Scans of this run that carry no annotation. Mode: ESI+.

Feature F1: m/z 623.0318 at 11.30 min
ion 127.076: 11
ion 269.939: 19
ion 270.991: 11
ion 292.928: 14
ion 331.952: 16
ion 332.962: 10
ion 333.959: 21
ion 352.940: 16
ion 373.965: 12
ion 393.975: 45
ion 394.971: 12
ion 413.975: 13
ion 455.993: 36
ion 457.984: 21
ion 475.999: 16
ion 477.991: 39
ion 540.009: 100
ion 541.003: 19
ion 558.014: 65
ion 620.446: 13
ion 621.378: 12
ion 623.029: 97

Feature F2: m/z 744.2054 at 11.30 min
ion 147.066: 14
ion 167.055: 54
ion 195.001: 43
ion 221.081: 11
ion 223.065: 10
ion 225.042: 26
ion 239.093: 31
ion 240.093: 14
ion 281.050: 10
ion 285.008: 14
ion 299.060: 100
ion 300.059: 19
ion 301.061: 14
ion 342.019: 10
ion 355.068: 32
ion 356.070: 13
ion 359.030: 51
ion 360.027: 11
ion 361.016: 9
ion 373.087: 11
ion 415.042: 41
ion 418.990: 11

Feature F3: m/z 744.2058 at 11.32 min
ion 167.055: 62
ion 168.053: 12
ion 195.004: 72
ion 225.046: 25
ion 226.043: 14
ion 239.095: 43
ion 281.053: 13
ion 282.058: 13
ion 285.006: 31
ion 299.059: 100
ion 300.057: 21
ion 301.060: 16
ion 303.014: 19
ion 342.021: 11
ion 355.073: 48
ion 356.072: 13
ion 359.029: 65
ion 360.027: 22
ion 415.037: 32
ion 417.030: 12
ion 503.101: 17
ion 551.512: 13

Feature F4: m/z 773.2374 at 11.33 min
ion 149.131: 11
ion 161.141: 6
ion 167.051: 5
ion 184.071: 7
ion 195.004: 100
ion 205.116: 6
ion 221.086: 5
ion 227.023: 5
ion 240.100: 5
ion 282.052: 5
ion 332.180: 5
ion 355.078: 6
ion 551.479: 5
ion 575.499: 10
ion 577.524: 10
ion 589.536: 5
ion 771.464: 6
ion 771.530: 7

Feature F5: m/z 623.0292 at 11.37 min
ion 99.998: 10
ion 145.995: 8
ion 185.029: 8
ion 192.967: 11
ion 204.968: 10
ion 287.946: 9
ion 289.994: 12
ion 331.949: 16
ion 355.071: 8
ion 391.965: 10
ion 393.974: 14
ion 413.978: 21
ion 415.978: 20
ion 455.998: 20
ion 456.998: 8
ion 475.990: 26
ion 477.989: 33
ion 540.005: 100
ion 541.034: 12
ion 558.018: 23
ion 602.028: 10
ion 623.031: 81

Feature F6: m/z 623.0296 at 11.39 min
ion 168.007: 13
ion 248.925: 9
ion 269.938: 14
ion 290.931: 7
ion 317.175: 8
ion 333.951: 14
ion 344.984: 8
ion 351.963: 11
ion 393.978: 16
ion 394.972: 8
ion 395.959: 11
ion 413.983: 29
ion 415.976: 14
ion 455.978: 8
ion 457.983: 8
ion 475.984: 17
ion 477.986: 32
ion 478.994: 12
ion 540.008: 100
ion 540.998: 10
ion 558.016: 52
ion 623.034: 92

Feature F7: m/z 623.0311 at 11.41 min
ion 103.005: 11
ion 123.999: 20
ion 168.005: 13
ion 182.968: 11
ion 205.982: 14
ion 208.967: 12
ion 211.024: 10
ion 247.933: 12
ion 329.961: 15
ion 331.956: 42
ion 349.978: 15
ion 393.972: 29
ion 413.987: 15
ion 415.972: 12
ion 455.984: 30
ion 457.974: 15
ion 476.000: 18
ion 477.996: 28
ion 540.004: 92
ion 541.008: 13
ion 558.021: 20
ion 623.029: 100

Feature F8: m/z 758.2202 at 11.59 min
ion 149.046: 9
ion 167.055: 50
ion 225.042: 34
ion 239.094: 49
ion 240.098: 12
ion 281.051: 12
ion 285.009: 10
ion 299.061: 100
ion 300.062: 24
ion 301.060: 15
ion 341.016: 10
ion 355.071: 24
ion 356.069: 12
ion 359.028: 64
ion 360.026: 19
ion 361.023: 10
ion 415.038: 26
ion 416.035: 12
ion 429.089: 24
ion 430.088: 11
ion 503.106: 18
ion 504.112: 10

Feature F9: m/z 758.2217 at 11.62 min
ion 149.045: 11
ion 167.055: 40
ion 221.085: 7
ion 225.043: 29
ion 239.095: 44
ion 240.096: 9
ion 281.051: 13
ion 285.010: 8
ion 299.062: 100
ion 300.063: 25
ion 301.059: 13
ion 344.976: 13
ion 355.070: 29
ion 356.072: 9
ion 359.029: 57
ion 360.029: 19
ion 361.026: 9
ion 415.036: 28
ion 416.038: 10
ion 429.089: 18
ion 430.090: 8
ion 503.107: 12

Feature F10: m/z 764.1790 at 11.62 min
ion 167.055: 60
ion 168.057: 24
ion 169.053: 17
ion 225.042: 29
ion 226.044: 18
ion 227.042: 20
ion 239.094: 45
ion 240.097: 21
ion 241.094: 34
ion 299.062: 100
ion 300.062: 67
ion 301.061: 95
ion 302.061: 31
ion 355.069: 20
ion 357.066: 26
ion 359.030: 40
ion 360.028: 42
ion 361.027: 69
ion 362.027: 34
ion 417.037: 40
ion 418.036: 22
ion 764.178: 74

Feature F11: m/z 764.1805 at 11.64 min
ion 167.056: 62
ion 168.056: 18
ion 169.053: 17
ion 225.043: 27
ion 226.043: 17
ion 227.041: 16
ion 239.094: 47
ion 240.095: 26
ion 241.092: 29
ion 299.062: 100
ion 300.062: 59
ion 301.060: 83
ion 302.061: 30
ion 346.974: 16
ion 357.067: 22
ion 359.028: 37
ion 360.029: 36
ion 361.025: 53
ion 362.028: 24
ion 417.034: 40
ion 431.086: 19
ion 764.176: 62

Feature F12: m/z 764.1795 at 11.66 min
ion 167.056: 70
ion 168.058: 18
ion 169.053: 22
ion 225.043: 37
ion 226.043: 27
ion 239.095: 61
ion 240.096: 30
ion 241.092: 25
ion 299.062: 100
ion 300.063: 73
ion 301.059: 97
ion 302.061: 27
ion 355.070: 21
ion 357.068: 29
ion 359.028: 46
ion 360.030: 42
ion 361.026: 52
ion 362.028: 30
ion 417.036: 37
ion 418.036: 19
ion 431.088: 24
ion 764.179: 67

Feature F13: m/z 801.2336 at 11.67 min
ion 149.045: 8
ion 167.054: 41
ion 221.084: 6
ion 225.043: 22
ion 239.094: 28
ion 240.095: 10
ion 281.048: 12
ion 299.061: 100
ion 300.061: 29
ion 301.059: 24
ion 302.058: 6
ion 341.018: 8
ion 344.980: 7
ion 355.067: 26
ion 359.026: 46
ion 360.033: 15
ion 361.030: 10
ion 415.035: 29
ion 416.040: 12
ion 417.036: 11
ion 429.090: 12
ion 503.105: 11

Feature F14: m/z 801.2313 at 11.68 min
ion 149.045: 7
ion 167.054: 41
ion 168.054: 7
ion 225.042: 23
ion 239.094: 29
ion 240.092: 5
ion 241.094: 6
ion 281.047: 11
ion 299.061: 100
ion 300.061: 29
ion 301.057: 16
ion 341.018: 6
ion 344.976: 9
ion 355.069: 13
ion 356.070: 5
ion 359.027: 48
ion 360.032: 12
ion 361.023: 13
ion 415.035: 20
ion 416.040: 6
ion 429.091: 10
ion 503.107: 6

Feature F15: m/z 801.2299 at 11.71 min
ion 149.044: 9
ion 167.053: 38
ion 225.043: 28
ion 239.094: 40
ion 240.095: 13
ion 281.053: 19
ion 283.042: 7
ion 299.062: 100
ion 300.060: 50
ion 301.055: 14
ion 303.019: 7
ion 344.973: 28
ion 355.072: 22
ion 356.072: 8
ion 359.028: 47
ion 360.027: 15
ion 415.037: 14
ion 416.033: 12
ion 417.036: 10
ion 429.087: 24
ion 430.090: 8
ion 503.106: 9

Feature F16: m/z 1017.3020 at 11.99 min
ion 167.057: 21
ion 223.065: 15
ion 237.079: 82
ion 238.077: 41
ion 239.087: 18
ion 285.008: 21
ion 299.062: 66
ion 300.063: 27
ion 301.062: 20
ion 355.069: 100
ion 356.070: 55
ion 357.067: 36
ion 358.066: 18
ion 359.027: 46
ion 360.028: 22
ion 361.026: 34
ion 371.102: 28
ion 372.101: 16
ion 373.096: 20
ion 429.089: 29
ion 430.092: 24
ion 431.090: 19

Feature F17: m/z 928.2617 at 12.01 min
ion 167.056: 27
ion 223.064: 31
ion 285.012: 20
ion 287.009: 26
ion 299.059: 66
ion 300.058: 22
ion 301.059: 38
ion 355.068: 100
ion 356.068: 69
ion 357.067: 92
ion 358.070: 38
ion 359.029: 62
ion 360.027: 31
ion 361.026: 41
ion 362.028: 24
ion 371.100: 39
ion 372.103: 17
ion 373.097: 34
ion 374.086: 17
ion 375.078: 27
ion 430.085: 23
ion 431.084: 31

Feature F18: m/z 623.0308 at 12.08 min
ion 168.093: 6
ion 186.960: 7
ion 188.979: 6
ion 225.032: 6
ion 248.976: 8
ion 269.938: 7
ion 270.917: 8
ion 290.933: 12
ion 329.957: 7
ion 331.954: 18
ion 393.964: 22
ion 413.974: 17
ion 414.948: 8
ion 415.970: 7
ion 455.989: 19
ion 456.991: 10
ion 475.997: 17
ion 477.990: 35
ion 540.007: 100
ion 540.995: 9
ion 558.014: 43
ion 623.033: 92

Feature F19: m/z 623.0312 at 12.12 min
ion 125.996: 7
ion 245.937: 6
ion 267.938: 7
ion 287.946: 6
ion 289.950: 12
ion 290.936: 8
ion 291.937: 9
ion 331.965: 8
ion 351.956: 11
ion 371.957: 7
ion 373.961: 8
ion 393.973: 22
ion 413.978: 8
ion 415.970: 20
ion 455.989: 26
ion 457.987: 7
ion 475.990: 28
ion 477.993: 50
ion 540.006: 100
ion 541.009: 14
ion 558.019: 28
ion 623.034: 92

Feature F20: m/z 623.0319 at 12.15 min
ion 212.917: 5
ion 247.933: 6
ion 289.944: 8
ion 331.953: 9
ion 351.959: 7
ion 352.945: 6
ion 353.953: 11
ion 373.968: 5
ion 393.970: 25
ion 395.967: 5
ion 413.977: 11
ion 415.972: 13
ion 455.985: 24
ion 457.988: 7
ion 475.998: 20
ion 477.989: 40
ion 540.008: 91
ion 541.008: 9
ion 542.005: 5
ion 558.016: 42
ion 559.020: 5
ion 623.031: 100

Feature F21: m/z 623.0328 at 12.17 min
ion 269.936: 5
ion 287.946: 6
ion 289.943: 7
ion 290.934: 5
ion 291.938: 7
ion 331.952: 9
ion 333.949: 5
ion 351.959: 7
ion 353.957: 7
ion 373.968: 6
ion 393.970: 23
ion 413.977: 15
ion 415.973: 17
ion 455.988: 20
ion 457.981: 9
ion 475.993: 29
ion 477.989: 34
ion 478.987: 5
ion 540.006: 90
ion 541.011: 12
ion 558.014: 35
ion 623.032: 100

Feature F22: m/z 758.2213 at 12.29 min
ion 167.055: 40
ion 184.074: 23
ion 225.043: 32
ion 239.095: 47
ion 240.094: 8
ion 281.051: 11
ion 299.061: 100
ion 300.064: 29
ion 301.061: 12
ion 341.014: 7
ion 344.976: 13
ion 355.071: 27
ion 356.070: 13
ion 359.028: 53
ion 360.029: 16
ion 361.024: 9
ion 415.037: 27
ion 416.031: 9
ion 417.037: 8
ion 429.088: 17
ion 430.088: 9
ion 503.105: 13

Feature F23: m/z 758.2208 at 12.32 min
ion 149.045: 9
ion 167.055: 45
ion 184.074: 15
ion 225.043: 28
ion 239.095: 41
ion 240.095: 8
ion 281.051: 16
ion 285.007: 7
ion 299.061: 100
ion 300.062: 26
ion 301.058: 11
ion 344.976: 11
ion 355.069: 25
ion 356.069: 9
ion 359.029: 56
ion 360.029: 16
ion 361.028: 10
ion 415.037: 21
ion 416.034: 10
ion 417.033: 7
ion 429.088: 15
ion 503.109: 13

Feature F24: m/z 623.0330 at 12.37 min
ion 125.990: 5
ion 289.942: 6
ion 290.928: 6
ion 291.939: 5
ion 331.954: 11
ion 333.947: 5
ion 351.961: 9
ion 353.954: 6
ion 373.963: 5
ion 393.970: 24
ion 395.968: 5
ion 413.976: 15
ion 415.973: 14
ion 455.986: 19
ion 457.980: 8
ion 475.992: 22
ion 477.989: 39
ion 478.988: 5
ion 540.006: 100
ion 541.009: 11
ion 558.017: 34
ion 623.031: 95

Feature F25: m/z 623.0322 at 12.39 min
ion 287.948: 4
ion 289.943: 7
ion 290.928: 4
ion 291.938: 4
ion 329.958: 4
ion 331.955: 12
ion 333.949: 4
ion 351.962: 9
ion 353.954: 5
ion 393.972: 24
ion 413.978: 12
ion 415.974: 15
ion 455.988: 17
ion 457.983: 6
ion 475.993: 22
ion 477.990: 39
ion 478.986: 5
ion 540.006: 100
ion 541.008: 10
ion 558.018: 32
ion 559.019: 4
ion 623.032: 93

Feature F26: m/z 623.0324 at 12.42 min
ion 287.948: 4
ion 289.943: 6
ion 291.939: 4
ion 329.960: 4
ion 331.953: 10
ion 333.949: 5
ion 351.958: 8
ion 353.956: 4
ion 373.965: 5
ion 393.971: 21
ion 395.964: 4
ion 413.977: 11
ion 415.972: 11
ion 455.986: 19
ion 457.985: 5
ion 475.995: 21
ion 477.989: 39
ion 540.006: 93
ion 541.008: 10
ion 558.016: 34
ion 559.017: 4
ion 623.032: 100

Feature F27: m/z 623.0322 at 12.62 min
ion 269.937: 4
ion 287.949: 4
ion 289.942: 7
ion 290.928: 5
ion 331.954: 13
ion 333.949: 4
ion 351.960: 9
ion 353.955: 5
ion 373.964: 4
ion 393.971: 25
ion 395.967: 5
ion 413.977: 16
ion 415.973: 16
ion 455.987: 22
ion 457.982: 7
ion 475.992: 26
ion 477.990: 43
ion 540.006: 100
ion 541.008: 14
ion 558.016: 36
ion 559.019: 4
ion 623.032: 99

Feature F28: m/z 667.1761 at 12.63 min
ion 167.055: 10
ion 225.043: 11
ion 239.095: 9
ion 285.009: 5
ion 299.062: 5
ion 341.017: 4
ion 355.068: 5
ion 359.029: 36
ion 360.028: 8
ion 429.090: 4
ion 477.986: 4
ion 540.005: 9
ion 558.012: 4
ion 622.028: 100
ion 623.031: 16

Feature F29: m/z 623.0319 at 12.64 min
ion 287.949: 5
ion 289.942: 6
ion 290.929: 4
ion 291.939: 4
ion 331.954: 11
ion 333.949: 4
ion 351.959: 8
ion 353.955: 4
ion 373.964: 4
ion 393.971: 24
ion 395.969: 5
ion 413.977: 15
ion 415.974: 13
ion 455.988: 20
ion 457.983: 7
ion 475.993: 23
ion 477.990: 40
ion 478.988: 4
ion 540.006: 100
ion 541.010: 11
ion 558.017: 34
ion 623.032: 88

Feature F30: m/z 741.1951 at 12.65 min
ion 167.056: 66
ion 169.053: 7
ion 225.043: 24
ion 239.095: 36
ion 240.092: 10
ion 281.053: 21
ion 282.057: 7
ion 285.011: 10
ion 299.061: 100
ion 300.062: 28
ion 301.059: 18
ion 303.021: 8
ion 343.009: 6
ion 344.979: 21
ion 355.068: 17
ion 356.073: 6
ion 359.028: 56
ion 360.025: 16
ion 361.023: 9
ion 415.040: 19
ion 416.045: 8
ion 417.043: 7

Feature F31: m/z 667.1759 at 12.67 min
ion 167.056: 12
ion 225.043: 10
ion 239.095: 15
ion 285.012: 5
ion 299.063: 8
ion 341.018: 4
ion 355.069: 6
ion 356.070: 4
ion 359.029: 27
ion 360.031: 10
ion 361.025: 8
ion 429.083: 6
ion 455.981: 3
ion 477.991: 3
ion 540.005: 9
ion 622.029: 100
ion 623.034: 15

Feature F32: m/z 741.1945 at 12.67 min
ion 149.044: 14
ion 167.055: 48
ion 168.058: 6
ion 221.082: 7
ion 225.042: 32
ion 239.095: 43
ion 240.096: 8
ion 281.054: 11
ion 285.008: 12
ion 299.062: 100
ion 300.060: 19
ion 301.058: 19
ion 344.980: 14
ion 355.067: 13
ion 356.077: 11
ion 359.030: 53
ion 360.028: 15
ion 361.029: 9
ion 415.036: 19
ion 416.037: 10
ion 417.029: 7
ion 622.034: 8

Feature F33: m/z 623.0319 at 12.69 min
ion 269.937: 4
ion 289.943: 6
ion 290.928: 4
ion 291.940: 4
ion 329.958: 4
ion 331.954: 12
ion 351.960: 8
ion 353.955: 5
ion 373.963: 5
ion 393.970: 22
ion 413.977: 15
ion 415.973: 15
ion 455.986: 21
ion 457.984: 6
ion 475.994: 25
ion 477.989: 44
ion 478.988: 4
ion 540.005: 100
ion 541.010: 12
ion 558.016: 35
ion 559.020: 5
ion 623.031: 93

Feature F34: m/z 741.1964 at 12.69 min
ion 147.065: 7
ion 149.046: 14
ion 167.055: 56
ion 225.044: 18
ion 227.018: 5
ion 239.093: 41
ion 241.088: 4
ion 281.050: 13
ion 285.011: 11
ion 299.061: 100
ion 300.064: 20
ion 301.061: 15
ion 341.016: 8
ion 342.013: 5
ion 344.976: 15
ion 355.070: 18
ion 357.063: 6
ion 359.029: 45
ion 360.033: 11
ion 361.023: 10
ion 415.039: 20
ion 622.045: 6

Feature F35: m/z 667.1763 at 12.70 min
ion 167.057: 11
ion 225.043: 14
ion 239.093: 12
ion 285.012: 7
ion 286.007: 3
ion 299.061: 9
ion 303.015: 4
ion 341.019: 5
ion 355.077: 5
ion 359.029: 32
ion 360.030: 10
ion 361.023: 3
ion 429.085: 3
ion 540.007: 10
ion 602.034: 3
ion 622.030: 100
ion 623.034: 16
ion 624.031: 3

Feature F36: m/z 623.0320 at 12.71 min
ion 289.941: 8
ion 290.926: 5
ion 291.940: 5
ion 329.958: 4
ion 331.954: 11
ion 333.949: 4
ion 351.960: 8
ion 353.956: 4
ion 373.966: 5
ion 393.970: 21
ion 413.977: 15
ion 415.972: 14
ion 455.987: 21
ion 457.983: 6
ion 475.994: 22
ion 477.989: 38
ion 478.988: 6
ion 540.006: 100
ion 541.007: 12
ion 558.016: 32
ion 559.018: 5
ion 623.032: 88

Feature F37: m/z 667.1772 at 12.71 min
ion 167.055: 12
ion 225.043: 13
ion 226.045: 4
ion 239.095: 14
ion 285.007: 7
ion 299.064: 6
ion 341.020: 8
ion 342.990: 3
ion 355.070: 10
ion 359.029: 33
ion 360.027: 12
ion 361.035: 4
ion 418.994: 4
ion 429.087: 5
ion 477.993: 3
ion 540.007: 7
ion 602.028: 3
ion 622.029: 100
ion 623.030: 15

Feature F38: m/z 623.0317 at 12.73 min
ion 269.937: 5
ion 287.947: 5
ion 289.944: 7
ion 291.940: 4
ion 331.955: 13
ion 351.961: 8
ion 353.956: 5
ion 373.964: 5
ion 393.971: 23
ion 395.967: 5
ion 413.977: 15
ion 415.973: 15
ion 455.988: 21
ion 457.982: 6
ion 475.994: 24
ion 477.990: 40
ion 478.989: 5
ion 540.007: 100
ion 541.008: 13
ion 558.017: 36
ion 559.021: 5
ion 623.031: 90

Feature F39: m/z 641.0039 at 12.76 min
ion 98.977: 12
ion 237.078: 27
ion 277.894: 11
ion 284.920: 13
ion 299.064: 12
ion 463.128: 11
ion 465.185: 11
ion 479.676: 13
ion 482.131: 11
ion 490.705: 14
ion 528.351: 19
ion 534.545: 13
ion 540.004: 21
ion 547.823: 12
ion 551.683: 11
ion 562.012: 14
ion 569.159: 11
ion 580.193: 15
ion 582.018: 27
ion 602.029: 100
ion 603.026: 14
ion 622.021: 36

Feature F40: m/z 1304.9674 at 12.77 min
ion 254.147: 7
ion 419.050: 5
ion 598.889: 5
ion 622.036: 23
ion 623.032: 13
ion 683.959: 14
ion 685.945: 6
ion 701.959: 100
ion 702.953: 21
ion 703.959: 72
ion 713.947: 6
ion 724.958: 6
ion 874.991: 7
ion 883.798: 6
ion 931.188: 6
ion 967.518: 6
ion 976.712: 5
ion 984.050: 5
ion 1177.536: 5
ion 1217.723: 5
ion 1225.053: 6
ion 1304.961: 29

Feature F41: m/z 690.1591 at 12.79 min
ion 167.061: 27
ion 225.042: 18
ion 226.043: 22
ion 239.099: 31
ion 240.097: 31
ion 242.089: 17
ion 287.007: 25
ion 301.063: 26
ion 357.069: 20
ion 359.029: 18
ion 360.032: 49
ion 361.024: 55
ion 362.022: 35
ion 363.024: 23
ion 432.084: 19
ion 477.987: 20
ion 520.001: 34
ion 540.007: 100
ion 582.020: 29
ion 602.020: 96
ion 622.026: 26
ion 690.157: 94

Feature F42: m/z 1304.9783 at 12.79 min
ion 268.866: 4
ion 460.990: 5
ion 602.029: 5
ion 622.030: 50
ion 623.046: 9
ion 683.944: 23
ion 685.952: 8
ion 701.961: 100
ion 702.960: 29
ion 703.957: 35
ion 704.974: 6
ion 705.971: 5
ion 711.968: 9
ion 713.958: 5
ion 781.472: 5
ion 875.864: 5
ion 877.861: 6
ion 896.207: 5
ion 927.587: 7
ion 941.603: 6
ion 1023.016: 5
ion 1304.968: 25

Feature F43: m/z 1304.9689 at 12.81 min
ion 277.096: 7
ion 388.983: 5
ion 471.209: 6
ion 489.172: 5
ion 608.757: 5
ion 622.026: 33
ion 683.967: 16
ion 685.953: 10
ion 701.960: 100
ion 702.972: 18
ion 703.961: 79
ion 704.763: 7
ion 704.973: 10
ion 705.969: 6
ion 711.951: 11
ion 724.979: 6
ion 726.983: 11
ion 927.107: 6
ion 1034.535: 5
ion 1109.532: 5
ion 1131.157: 6
ion 1304.982: 40

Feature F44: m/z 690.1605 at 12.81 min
ion 167.055: 29
ion 225.046: 12
ion 227.037: 12
ion 239.095: 20
ion 240.096: 17
ion 241.093: 19
ion 300.061: 13
ion 342.017: 12
ion 356.071: 15
ion 357.070: 19
ion 359.030: 25
ion 360.025: 10
ion 361.026: 42
ion 362.028: 11
ion 477.991: 13
ion 519.992: 15
ion 540.004: 84
ion 582.016: 14
ion 602.024: 100
ion 622.032: 16
ion 648.986: 18
ion 690.158: 81

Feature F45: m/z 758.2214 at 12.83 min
ion 149.044: 8
ion 167.056: 44
ion 225.043: 34
ion 239.095: 51
ion 240.094: 8
ion 281.051: 15
ion 285.009: 12
ion 299.062: 100
ion 300.062: 30
ion 301.060: 14
ion 344.975: 9
ion 355.071: 28
ion 359.028: 56
ion 360.029: 19
ion 361.027: 9
ion 415.037: 28
ion 416.038: 11
ion 417.033: 9
ion 429.090: 19
ion 430.095: 6
ion 503.106: 12
ion 504.108: 7

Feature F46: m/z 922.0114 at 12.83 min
ion 160.965: 4
ion 163.101: 4
ion 196.102: 6
ion 214.921: 5
ion 280.878: 4
ion 282.881: 4
ion 288.927: 5
ion 310.998: 4
ion 327.010: 5
ion 359.034: 6
ion 361.035: 4
ion 492.801: 5
ion 612.790: 4
ion 622.035: 31
ion 668.291: 4
ion 705.984: 12
ion 731.618: 4
ion 735.115: 4
ion 814.972: 4
ion 823.174: 4
ion 862.770: 5
ion 922.014: 100

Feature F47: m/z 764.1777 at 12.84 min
ion 167.057: 43
ion 225.043: 31
ion 227.045: 20
ion 239.096: 51
ion 241.095: 23
ion 299.064: 70
ion 300.063: 45
ion 301.060: 53
ion 302.057: 29
ion 357.068: 30
ion 359.028: 45
ion 360.032: 24
ion 361.025: 49
ion 362.024: 19
ion 417.041: 29
ion 540.000: 21
ion 602.020: 52
ion 677.962: 100
ion 695.976: 100
ion 721.946: 70
ion 739.965: 49
ion 764.186: 51

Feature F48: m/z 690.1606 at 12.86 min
ion 167.054: 15
ion 239.096: 24
ion 240.098: 25
ion 241.097: 24
ion 287.004: 18
ion 301.064: 21
ion 356.070: 15
ion 357.068: 21
ion 359.032: 24
ion 360.027: 25
ion 361.027: 51
ion 362.026: 32
ion 363.024: 15
ion 431.088: 14
ion 477.989: 35
ion 519.996: 16
ion 540.009: 76
ion 582.020: 23
ion 602.027: 100
ion 603.028: 20
ion 648.999: 18
ion 690.163: 60

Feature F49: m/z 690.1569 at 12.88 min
ion 167.055: 22
ion 226.047: 15
ion 227.040: 12
ion 239.092: 22
ion 240.098: 15
ion 355.070: 16
ion 356.068: 15
ion 357.070: 20
ion 358.074: 11
ion 359.026: 15
ion 360.032: 16
ion 361.025: 33
ion 362.027: 21
ion 431.097: 13
ion 477.993: 24
ion 520.001: 31
ion 540.009: 71
ion 582.018: 22
ion 602.021: 100
ion 622.019: 19
ion 648.993: 14
ion 690.157: 71

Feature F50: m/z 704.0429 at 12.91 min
ion 133.966: 7
ion 149.996: 8
ion 151.011: 8
ion 223.063: 7
ion 241.095: 8
ion 285.002: 7
ion 300.933: 7
ion 355.077: 8
ion 433.087: 7
ion 452.895: 6
ion 477.927: 7
ion 488.805: 6
ion 526.699: 8
ion 550.742: 8
ion 602.016: 14
ion 622.028: 12
ion 623.025: 10
ion 623.768: 6
ion 644.009: 100
ion 645.011: 18
ion 678.008: 9
ion 686.129: 6

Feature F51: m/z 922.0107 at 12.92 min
ion 226.893: 5
ion 245.072: 6
ion 276.909: 6
ion 299.078: 6
ion 303.186: 5
ion 304.065: 6
ion 371.111: 6
ion 394.763: 5
ion 442.719: 5
ion 448.778: 6
ion 467.436: 5
ion 522.367: 6
ion 563.311: 5
ion 586.031: 5
ion 622.030: 21
ion 623.035: 8
ion 704.968: 6
ion 720.715: 6
ion 729.942: 5
ion 790.002: 6
ion 896.034: 5
ion 922.012: 100

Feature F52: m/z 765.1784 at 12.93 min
ion 167.055: 17
ion 225.041: 17
ion 299.062: 22
ion 300.063: 22
ion 301.057: 14
ion 302.061: 15
ion 346.971: 13
ion 359.031: 12
ion 361.028: 34
ion 363.026: 13
ion 418.029: 12
ion 602.024: 44
ion 622.025: 12
ion 677.961: 74
ion 695.975: 75
ion 696.980: 14
ion 712.000: 12
ion 721.957: 33
ion 739.963: 39
ion 740.969: 17
ion 763.176: 100
ion 765.176: 58

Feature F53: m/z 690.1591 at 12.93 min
ion 167.054: 18
ion 227.040: 10
ion 357.071: 14
ion 358.073: 13
ion 359.022: 15
ion 359.069: 16
ion 360.034: 22
ion 361.028: 29
ion 362.031: 25
ion 393.972: 11
ion 431.098: 18
ion 477.987: 20
ion 520.003: 18
ion 540.008: 81
ion 541.004: 12
ion 562.006: 13
ion 582.016: 25
ion 602.022: 100
ion 622.023: 14
ion 649.485: 12
ion 675.946: 14
ion 690.156: 71

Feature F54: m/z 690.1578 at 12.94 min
ion 167.055: 15
ion 169.051: 18
ion 225.043: 20
ion 227.040: 12
ion 239.094: 21
ion 287.007: 13
ion 356.070: 12
ion 357.068: 17
ion 359.031: 20
ion 360.028: 34
ion 361.026: 39
ion 362.023: 12
ion 431.093: 14
ion 520.002: 11
ion 540.008: 66
ion 582.021: 15
ion 602.021: 100
ion 603.028: 17
ion 622.035: 11
ion 648.989: 15
ion 649.992: 12
ion 690.164: 59

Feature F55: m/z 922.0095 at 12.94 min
ion 181.107: 5
ion 282.883: 5
ion 286.879: 5
ion 465.936: 5
ion 521.295: 8
ion 522.957: 6
ion 622.044: 18
ion 644.009: 6
ion 705.981: 5
ion 711.918: 5
ion 729.933: 5
ion 749.220: 6
ion 789.970: 6
ion 799.952: 5
ion 833.666: 5
ion 922.008: 100

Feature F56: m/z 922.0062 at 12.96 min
ion 163.113: 6
ion 168.945: 5
ion 177.062: 7
ion 181.121: 6
ion 183.108: 6
ion 297.909: 5
ion 299.161: 6
ion 355.085: 7
ion 431.094: 7
ion 446.766: 7
ion 452.969: 6
ion 508.870: 5
ion 586.995: 6
ion 602.024: 6
ion 622.037: 25
ion 644.005: 9
ion 745.416: 6
ion 855.843: 6
ion 922.012: 100

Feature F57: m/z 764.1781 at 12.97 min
ion 167.055: 64
ion 239.094: 32
ion 241.091: 30
ion 299.061: 87
ion 300.064: 64
ion 301.062: 59
ion 302.061: 26
ion 346.980: 20
ion 359.031: 28
ion 360.035: 28
ion 361.026: 31
ion 362.031: 25
ion 431.096: 21
ion 540.008: 26
ion 602.027: 49
ion 622.032: 23
ion 677.974: 50
ion 695.974: 100
ion 696.982: 28
ion 721.960: 54
ion 739.966: 56
ion 764.173: 88

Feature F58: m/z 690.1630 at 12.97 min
ion 167.056: 43
ion 225.043: 19
ion 227.041: 19
ion 239.094: 21
ion 240.094: 15
ion 301.063: 21
ion 357.070: 14
ion 358.068: 18
ion 359.029: 24
ion 360.028: 26
ion 361.024: 33
ion 363.024: 14
ion 431.087: 16
ion 477.987: 39
ion 519.996: 25
ion 540.005: 86
ion 541.008: 27
ion 582.018: 17
ion 602.024: 100
ion 603.023: 20
ion 622.019: 15
ion 690.157: 66

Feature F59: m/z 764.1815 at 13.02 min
ion 167.054: 72
ion 169.052: 24
ion 239.100: 49
ion 241.092: 35
ion 299.061: 81
ion 300.063: 52
ion 301.059: 98
ion 343.024: 27
ion 355.070: 33
ion 356.070: 32
ion 357.069: 34
ion 359.030: 35
ion 360.033: 27
ion 361.024: 64
ion 431.084: 28
ion 540.016: 26
ion 602.029: 58
ion 677.970: 57
ion 695.973: 77
ion 721.959: 43
ion 739.967: 58
ion 764.182: 100

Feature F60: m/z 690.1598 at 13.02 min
ion 222.084: 12
ion 225.041: 27
ion 227.039: 16
ion 239.093: 24
ion 241.094: 17
ion 357.068: 21
ion 359.026: 12
ion 360.029: 33
ion 361.027: 23
ion 362.032: 22
ion 363.022: 12
ion 431.088: 15
ion 477.989: 19
ion 519.995: 22
ion 540.007: 80
ion 582.025: 18
ion 602.022: 100
ion 603.022: 12
ion 622.017: 11
ion 648.981: 16
ion 675.961: 13
ion 690.157: 52

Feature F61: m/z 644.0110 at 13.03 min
ion 219.012: 7
ion 228.001: 6
ion 237.078: 6
ion 252.928: 5
ion 264.934: 6
ion 286.884: 7
ion 287.060: 7
ion 299.063: 7
ion 331.950: 6
ion 337.199: 7
ion 381.003: 9
ion 411.991: 7
ion 415.079: 6
ion 435.977: 6
ion 476.982: 6
ion 540.024: 7
ion 542.019: 7
ion 543.045: 8
ion 582.022: 9
ion 602.017: 23
ion 603.031: 13
ion 644.016: 100

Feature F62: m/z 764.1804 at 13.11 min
ion 167.056: 41
ion 225.045: 25
ion 239.093: 29
ion 240.095: 24
ion 241.089: 34
ion 299.061: 75
ion 300.059: 80
ion 301.060: 100
ion 302.060: 42
ion 357.065: 29
ion 359.026: 64
ion 360.032: 23
ion 361.029: 34
ion 363.021: 23
ion 417.033: 28
ion 602.027: 40
ion 677.966: 58
ion 678.976: 25
ion 695.973: 73
ion 721.948: 44
ion 739.973: 37
ion 764.179: 76

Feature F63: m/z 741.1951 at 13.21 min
ion 149.041: 10
ion 167.055: 71
ion 221.082: 7
ion 225.042: 25
ion 239.094: 32
ion 240.095: 13
ion 281.049: 17
ion 282.051: 7
ion 285.006: 10
ion 299.061: 100
ion 300.063: 27
ion 301.061: 22
ion 343.000: 6
ion 344.976: 15
ion 355.066: 13
ion 359.028: 61
ion 360.031: 16
ion 361.026: 15
ion 415.040: 14
ion 429.084: 7
ion 430.090: 6
ion 622.021: 8

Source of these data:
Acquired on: maXis
Run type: blank
Method: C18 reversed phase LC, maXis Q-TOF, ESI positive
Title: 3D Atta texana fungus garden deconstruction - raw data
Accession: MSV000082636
